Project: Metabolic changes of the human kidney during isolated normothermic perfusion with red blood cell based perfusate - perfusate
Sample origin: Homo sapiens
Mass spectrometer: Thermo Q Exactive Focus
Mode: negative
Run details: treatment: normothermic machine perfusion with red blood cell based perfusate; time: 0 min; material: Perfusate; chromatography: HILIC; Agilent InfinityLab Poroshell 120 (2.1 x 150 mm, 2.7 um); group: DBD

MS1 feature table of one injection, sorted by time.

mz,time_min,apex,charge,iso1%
215.129,8.41,6.2e4,-,-
181.138,8.41,5.7e4,-,-
181.008,8.41,5.6e4,-,-
476.143,8.41,3.4e4,-,-
152.035,8.41,3.3e4,-,-
147.045,8.41,3.2e4,-,-
141.067,8.42,1.6e5,-,-
365.120,8.42,1.4e5,-,-
138.860,8.42,4.8e4,-,-
472.142,8.42,3.8e4,-,-
125.900,8.43,4.9e4,-,-
267.059,8.43,4.7e4,-,-
119.069,8.44,3.7e4,-,-
838.837,8.45,1.1e5,-,-
119.000,8.47,3.6e4,-,-
475.110,8.48,3.6e4,-,-
144.066,8.49,5.0e4,-,-
348.040,8.50,5.7e4,-,-
180.956,8.54,4.0e4,-,-
119.070,8.55,3.1e4,-,-
411.108,8.57,5.4e4,-,-
384.970,8.57,3.8e4,-,-
226.075,8.58,3.3e4,-,-
173.045,8.59,4.5e4,-,-
119.001,8.59,3.3e4,-,-
155.874,8.62,5.6e4,-,-
187.072,8.63,1.4e5,1,9
140.986,8.64,8.8e4,-,-
305.100,8.64,4.1e4,-,-
125.900,8.66,3.8e4,-,-
171.077,8.68,4.8e4,-,-
125.900,8.69,3.9e4,-,-
187.060,8.69,3.3e4,-,-
270.034,8.70,4.6e4,-,-
284.982,8.71,9.0e4,1,14
222.947,8.71,3.5e4,-,-
125.900,8.72,4.2e4,-,-
125.900,8.77,3.5e4,-,-
186.017,8.80,3.3e4,-,-
125.900,8.84,4.4e4,-,-
123.027,8.85,3.7e4,-,-
98.967,8.86,7.4e4,-,-
201.113,8.87,6.7e4,-,-
245.139,8.87,4.6e4,-,-
119.069,8.87,3.6e4,-,-
119.001,8.88,3.2e4,-,-
364.055,8.88,3.2e4,-,-
310.114,8.93,7.9e4,-,-
308.098,8.93,6.0e4,-,-
227.960,8.93,6.1e4,-,-
287.081,8.94,1.0e5,-,-
129.038,8.94,6.9e4,-,-
177.096,8.94,4.8e4,-,-
176.983,8.95,6.8e4,-,-
348.103,8.95,5.7e4,-,-
140.986,8.98,9.7e4,-,-
125.900,9.00,3.3e4,-,-
96.986,9.00,4.9e4,-,-
254.981,9.00,3.5e4,-,-
243.135,9.03,5.6e4,-,-
154.965,9.05,2.4e5,-,-
339.093,9.07,1.6e5,-,-
431.140,9.07,7.0e4,-,-
399.114,9.08,8.9e4,-,-
306.130,9.08,4.4e4,-,-
140.986,9.09,1.0e5,-,-
434.115,9.09,5.0e4,-,-
125.900,9.11,3.6e4,-,-
243.899,9.16,4.2e4,-,-
217.878,9.16,3.3e4,-,-
216.853,9.17,1.2e5,-,-
190.859,9.17,5.1e4,-,-
119.070,9.17,3.2e4,-,-
375.069,9.20,5.7e4,-,-
245.043,9.20,3.0e4,-,-
140.986,9.24,9.6e4,-,-
214.021,9.24,4.2e4,-,-
119.069,9.24,4.0e4,-,-
402.088,9.26,1.8e5,-,-
292.114,9.26,9.9e4,-,-
209.041,9.27,3.9e4,-,-
464.108,9.27,3.7e4,-,-
186.060,9.28,4.6e4,-,-
306.086,9.29,9.3e4,-,-
119.001,9.36,4.0e4,-,-
141.066,9.36,3.9e4,-,-
270.034,9.36,3.4e4,-,-
119.069,9.37,4.2e4,-,-
216.853,9.42,4.6e4,-,-
114.019,9.45,3.3e4,-,-
467.152,9.45,3.5e4,-,-
262.069,9.48,4.5e4,-,-
198.074,9.48,4.5e4,-,-
411.093,9.50,1.1e5,-,-
135.029,9.50,3.8e4,-,-
131.037,9.50,3.1e4,-,-
163.999,9.51,3.1e4,-,-
271.004,9.52,6.5e4,-,-
206.010,9.54,6.6e4,-,-
310.008,9.54,3.5e4,-,-
